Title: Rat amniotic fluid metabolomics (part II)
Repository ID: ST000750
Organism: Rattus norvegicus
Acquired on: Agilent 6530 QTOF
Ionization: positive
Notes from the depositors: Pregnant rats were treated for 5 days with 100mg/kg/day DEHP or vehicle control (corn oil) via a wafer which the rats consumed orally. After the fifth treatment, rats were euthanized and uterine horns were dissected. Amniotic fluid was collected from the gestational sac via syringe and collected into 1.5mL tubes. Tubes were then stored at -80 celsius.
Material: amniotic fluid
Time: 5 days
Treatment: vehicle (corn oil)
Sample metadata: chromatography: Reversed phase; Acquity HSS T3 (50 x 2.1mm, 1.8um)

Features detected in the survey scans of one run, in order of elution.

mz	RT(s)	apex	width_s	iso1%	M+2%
186.987	863	3.3e3	4	-	-
139.965	864	2.3e3	5	-	-
213.145	865	2.5e3	6	-	-
173.979	865	2.1e3	4	-	-
151.037	866	2.4e3	36	-	-
371.186	866	2.1e3	5	26	-
149.004	867	2.6e3	105	-	-
140.989	868	2.6e3	8	-	-
173.977	869	2.3e3	65	-	-
315.135	870	2.3e3	5	-	-
254.172	870	2.9e3	7	-	-
254.175	871	2.6e3	7	-	-
154.088	871	1.9e3	8	19	-
399.179	873	1.1e4	5	28	-
178.563	873	3.5e3	5	-	-
158.043	873	2.2e3	2	-	-
277.144	873	1.2e4	5	18	-
227.163	878	2.3e3	7	-	-
136.037	878	2.3e3	3	-	-
143.034	880	2.4e3	3	-	-
222.958	880	2.3e3	5	-	-
289.142	880	2.1e3	5	-	-
170.990	881	2.5e3	71	-	-
129.028	884	2.2e3	29	-	-
139.967	886	2.6e3	55	-	-
300.279	887	2.3e3	6	45	-
140.993	888	2.6e3	7	-	-
140.962	889	2.1e3	5	-	-
214.918	893	2.1e3	117	-	-
277.143	893	4.3e3	12	-	-
324.227	894	4.4e3	6	-	-
129.024	894	2.0e3	9	-	-
136.041	895	2.1e3	7	-	-
265.142	898	2.5e3	13	-	-
249.113	899	3.1e3	4	-	-
140.962	899	2.1e3	16	-	-
182.985	900	9.5e3	731	-	-
143.032	900	2.4e3	68	-	-
245.080	901	1.1e4	5	18	-
277.147	902	1.9e3	3	-	-
347.187	904	3.1e3	5	28	-
297.169	906	3.8e3	8	24	-
302.108	907	3.9e3	6	-	-
307.090	907	3.3e3	6	17	-
205.017	907	3.0e3	7	-	-
261.084	907	2.4e3	7	-	-
57.071	907	2.3e3	6	-	-
151.557	907	3.5e3	6	-	-
307.086	907	3.3e3	7	17	-
233.117	911	4.6e3	5	-	-
144.984	911	2.6e3	25	-	-
233.115	911	4.7e3	7	21	-
139.968	913	2.6e3	18	-	-
254.173	916	9.0e3	5	-	-
232.192	916	2.8e3	6	25	-
307.092	916	2.7e3	5	19	-
140.993	917	3.1e3	19	-	-
255.162	917	3.0e3	5	-	-
140.963	920	2.0e3	6	-	-
300.133	921	4.3e3	6	-	-
165.091	921	9.2e3	5	16	-
277.146	921	7.9e3	6	-	-
179.570	921	7.5e3	5	24	-
261.148	921	4.6e3	5	18	-
186.989	921	3.3e3	45	-	-
363.114	921	3.0e3	5	19	-
278.151	922	9.7e3	5	-	-
299.128	922	3.8e3	6	-	-
129.028	922	2.0e3	12	-	-
265.147	923	2.0e3	6	-	-
267.159	926	2.2e3	10	-	-
143.034	926	2.0e3	6	-	-
151.036	928	2.6e3	166	-	-
315.136	928	2.4e3	7	26	-
369.205	928	9.4e3	5	20	-
347.221	928	8.1e3	5	32	-
315.133	928	2.7e3	5	23	-
337.112	928	2.0e3	9	-	-
235.168	929	2.3e3	5	22	-
136.042	930	2.0e3	27	-	-
156.989	931	1.9e3	8	-	-
299.126	932	1.2e4	5	23	-
129.025	932	2.5e3	19	-	-
240.121	933	8.3e3	5	-	-
97.969	933	5.7e3	502	-	-
179.106	933	2.0e3	9	-	-
265.177	933	4.8e3	8	-	-
273.111	933	2.5e3	6	24	-
140.988	936	3.0e3	9	-	-
315.137	939	4.0e3	6	20	-
337.113	939	2.5e3	10	22	-
139.967	942	2.9e3	32	-	-
186.988	943	3.6e3	49	-	-
140.993	943	3.1e3	13	-	-
156.991	943	2.0e3	22	-	-
267.159	945	2.5e3	5	-	-
261.096	946	2.4e3	5	-	-
140.962	946	2.2e3	10	-	-
143.032	948	2.5e3	20	-	-
214.918	948	2.2e3	46	-	-
